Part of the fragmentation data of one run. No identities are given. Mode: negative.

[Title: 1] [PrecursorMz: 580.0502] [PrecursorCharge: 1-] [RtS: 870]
          m/z    Intensität
---------------------------
      60.9472             2
     367.0357             8
     491.0485             1
     559.0375             1
     560.0417             2
     580.0504           100

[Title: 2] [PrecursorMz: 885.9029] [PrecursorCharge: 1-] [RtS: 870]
          m/z    Intensität
---------------------------
     212.1758            20
     219.0874            82
     345.0403            18
     885.8937           100

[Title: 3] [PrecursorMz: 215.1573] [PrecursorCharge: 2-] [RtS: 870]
          m/z    Intensität
---------------------------
      53.6049             5
      59.6413             7
      60.9443            10
      60.9476            12
      62.0994             6
      85.1126             5
      85.1226             5
      86.5321             5
      89.1823             6
      90.5844             6
     116.9951             6
     125.8723           100
     128.9955            18
     130.8946             6
     149.0014             6
     153.1277            10
     157.8621            28
     159.0415            14
     166.9926            40
     167.0087             8
     171.1029            10
     175.0009             9
     182.8597            84
     194.9875            68
     195.0072            17
     197.1171            12

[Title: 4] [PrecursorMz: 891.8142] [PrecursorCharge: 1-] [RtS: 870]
          m/z    Intensität
---------------------------
      82.8253            21
     127.7965            22
     219.0868           100

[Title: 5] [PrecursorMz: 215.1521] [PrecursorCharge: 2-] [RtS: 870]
          m/z    Intensität
---------------------------
      50.5688             6
      56.4696             5
      57.9467             5
      60.5921             7
      79.3748             6
      85.4780             5
     116.9955             6
     117.9517             5
     122.8939             7
     125.8725           100
     126.8804             8
     128.9953            13
     131.2346             5
     139.0053             6
     153.1280            14
     157.8625            35
     159.0431             9
     166.9920            33
     171.1023             7
     182.8596            58
     194.9875            58
     195.0070            17
     197.1182            15
     198.7288             5
     219.0842            21

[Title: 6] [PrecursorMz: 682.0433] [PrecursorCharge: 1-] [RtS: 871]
          m/z    Intensität
---------------------------
      60.9500             7
      88.9889             3
     100.9260             3
     136.9436             3
     143.0106            17
     190.1856             3
     208.1977             4
     213.0145            31
     229.0098             4
     239.0099             7
     301.7084            12
     309.7791             3
     453.0334           100
     606.5173             3
     650.0547            10
     670.3292             3
     682.0427            44

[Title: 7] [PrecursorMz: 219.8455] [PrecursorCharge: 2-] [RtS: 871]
          m/z    Intensität
---------------------------
     129.8666             1
     143.8976             1
     159.8934             1
     160.8417             6
     166.8662             1
     184.8757             2
     201.8346             3
     201.8810             1
     202.8871             1
     218.1025             1
     219.8455           100

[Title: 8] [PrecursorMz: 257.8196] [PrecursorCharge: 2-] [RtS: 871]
          m/z    Intensität
---------------------------
     203.8314             2
     219.8455            47
     221.8424           100
     257.8194             3

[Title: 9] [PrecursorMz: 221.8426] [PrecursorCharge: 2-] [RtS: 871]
          m/z    Intensität
---------------------------
     118.8986             1
     121.0285             1
     141.8675             1
     145.8980             1
     154.9920             1
     161.8932             1
     162.8386            10
     176.8367             7
     176.9053             1
     177.0341             1
     186.8729             1
     201.8800             1
     202.8873             1
     203.8319             2
     203.8756             1
     204.8831             1
     218.8963             1
     219.8461             1
     221.8425           100
     239.8534             1

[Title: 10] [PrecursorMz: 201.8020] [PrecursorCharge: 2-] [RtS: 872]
          m/z    Intensität
---------------------------
     141.8674             2
     159.8930             4
     164.8357           100
     166.8327            32
     201.8019            86
     215.0331             3
     219.8455             2

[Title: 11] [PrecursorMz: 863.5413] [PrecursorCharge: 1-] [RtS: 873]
          m/z    Intensität
---------------------------
      60.9456           100
      92.0578            35
     196.9696            38
     213.0143            81
     684.1884            51

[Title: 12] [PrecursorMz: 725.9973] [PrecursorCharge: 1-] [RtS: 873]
          m/z    Intensität
---------------------------
      78.9582             8
     152.9954            26
     238.9241             3
     253.2178             4
     277.2195             8
     279.2332            73
     280.2360            16
     281.2489           100
     282.2520            23
     283.2613             3
     472.6723             3
     572.2717             3

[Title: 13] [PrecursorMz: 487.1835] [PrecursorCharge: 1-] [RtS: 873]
          m/z    Intensität
---------------------------
      73.0397            68
      85.0397             9
     157.9731             4
     173.0572            10
     230.7667             4
     259.1067           100
     302.9846             5
     426.9949             4
     487.1828            69

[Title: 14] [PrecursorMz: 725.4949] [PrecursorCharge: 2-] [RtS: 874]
          m/z    Intensität
---------------------------
     110.9794             1
     123.0201             1
     152.9954            24
     157.3840             1
     232.0448             1
     253.2156             2
     253.7094             1
     255.2334             7
     256.2368             2
     277.2182            12
     278.2195             4
     279.2336            72
     280.2370            14
     281.2490           100
     282.2528            22
     307.2628             4
     415.2245             7
     416.2279             2
     417.2417             3
     487.7076             2
     489.0885             1
     607.8786             2
     701.4451             3

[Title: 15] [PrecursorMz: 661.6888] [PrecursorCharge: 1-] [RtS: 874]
          m/z    Intensität
---------------------------
     101.8931             6
     125.0206             6
     218.0696            35
     495.3856             8
     661.6885           100

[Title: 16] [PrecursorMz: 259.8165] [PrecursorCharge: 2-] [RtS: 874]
          m/z    Intensität
---------------------------
     158.8447             1
     203.8315             2
     204.8834             1
     218.0502             3
     221.8424           100
     223.8392            70
     259.8154             4

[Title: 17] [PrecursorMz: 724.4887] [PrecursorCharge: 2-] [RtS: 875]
          m/z    Intensität
---------------------------
     138.7070             3
     152.9953            23
     179.4122             2
     255.2333            17
     277.1888             3
     277.2179            33
     278.2187             6
     279.2333            71
     280.2371            13
     281.2489           100
     282.2521            15
     301.6593             6
     305.2452             4
     415.2240             6
     417.2345             3
     643.0444             3
     701.6657             4
    1264.6240             3
    1371.2271             3

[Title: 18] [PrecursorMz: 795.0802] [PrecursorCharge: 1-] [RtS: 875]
          m/z    Intensität
---------------------------
      60.9419            59
     124.9991            27
     180.9410            29
     191.8844            27
     213.0150            44
     255.2342            34
     363.2087            29
     496.8516            33
     701.6680            44
     795.0796           100

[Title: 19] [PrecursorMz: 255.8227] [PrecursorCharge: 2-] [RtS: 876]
          m/z    Intensität
---------------------------
     201.8348             1
     217.8502             2
     219.8455           100
     255.8222             2

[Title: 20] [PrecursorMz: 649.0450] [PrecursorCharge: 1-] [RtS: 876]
          m/z    Intensität
---------------------------
      60.9451             3
     152.8917             1
     205.2609             1
     213.0130             3
     320.7595             1
     347.0121             2
     367.0212             1
     387.0254             2
     435.0230            21
     472.0323             1
     501.0189             1
     580.0516             1
     629.0397             1
     649.0464           100

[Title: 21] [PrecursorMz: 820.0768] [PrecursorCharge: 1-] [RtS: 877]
          m/z    Intensität
---------------------------
      57.9089            13
      60.9421            15
      60.9452            23
     152.8050            12
     270.9751            11
     483.4377            12
     702.6403            20
     702.7763            17
     820.0715           100

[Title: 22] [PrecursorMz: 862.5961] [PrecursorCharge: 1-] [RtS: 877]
          m/z    Intensität
---------------------------
      60.9431           100
     191.9039            37
     213.0144            78
     248.9460            36
     394.6757            33
     464.1082            35
     564.6994            41

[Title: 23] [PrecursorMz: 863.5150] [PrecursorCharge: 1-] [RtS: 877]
          m/z    Intensität
---------------------------
      60.9407            49
      60.9437            64
     213.0152           100
     214.8586            45
     262.1355            42
     289.3170            37
     365.1977            46
     702.7706            58

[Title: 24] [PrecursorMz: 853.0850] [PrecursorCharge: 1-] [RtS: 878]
          m/z    Intensität
---------------------------
      60.9447            28
      60.9480            21
     213.0143            14
     251.1939            13
     647.2720            13
     701.5626            23
     830.9029            16
     853.0862           100

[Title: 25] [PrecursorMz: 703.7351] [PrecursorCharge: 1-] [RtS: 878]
          m/z    Intensität
---------------------------
      60.9410             6
      60.9439             7
     214.2399             5
     626.2310             6
     674.8607             5
     701.4152             6
     703.7355           100

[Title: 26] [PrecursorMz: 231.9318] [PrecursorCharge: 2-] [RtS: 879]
          m/z    Intensität
---------------------------
      60.9451             4
      84.9377            23
      85.9454             5
      86.9533             2
      98.9539             2
      99.9249            89
     100.9328            35
     101.9405             4
     113.9406             8
     115.9199            57
     116.9277            46
     127.8697            11
     128.9276             6
     129.9357            29
     141.9350             7
     142.9435            26
     143.9514            43
     144.9230            23
     147.9462            14
     157.9310            10
     158.9388             5
     159.8597             4
     175.9415           100
     176.9420             3
     181.8967             2
     186.9338            52
     187.9417            67
     218.9235            10

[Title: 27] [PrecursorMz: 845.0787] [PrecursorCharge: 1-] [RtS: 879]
          m/z    Intensität
---------------------------
      60.9458            54
      60.9489            28
     301.7049           100
     313.2834            27
     702.8289            44
     845.0767            80

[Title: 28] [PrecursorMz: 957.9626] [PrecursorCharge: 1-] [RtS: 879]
          m/z    Intensität
---------------------------
      95.0677            13
     119.1459            13
     701.8675            19
     939.9427            26
     957.9673           100

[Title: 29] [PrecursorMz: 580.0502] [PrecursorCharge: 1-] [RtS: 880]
          m/z    Intensität
---------------------------
      78.9208             1
     215.9140             3
     215.9412             3
     367.0358            10
     491.0558             1
     559.0339             2
     560.0418             2
     580.0504           100

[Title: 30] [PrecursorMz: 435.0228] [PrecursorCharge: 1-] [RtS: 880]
          m/z    Intensität
---------------------------
     118.0431             1
     219.0898             2
     325.1972             1
     327.0045             2
     347.0100             2
     354.9854             1
     367.0192             1
     374.9868             1
     395.0070             1
     415.0210             2
     435.0233           100

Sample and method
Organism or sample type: Danio rerio
Mass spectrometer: Thermo Q Exactive HF-X Orbitrap
Sample: material: muscle; genotype: wild type; method: reversed phase C18, positive/negative switching, lipidomics; time: 4 weeks; chromatography: Reversed phase; ACQUITY UPLC BEH C18 (100 x 2.1mm,1.7um)
Title: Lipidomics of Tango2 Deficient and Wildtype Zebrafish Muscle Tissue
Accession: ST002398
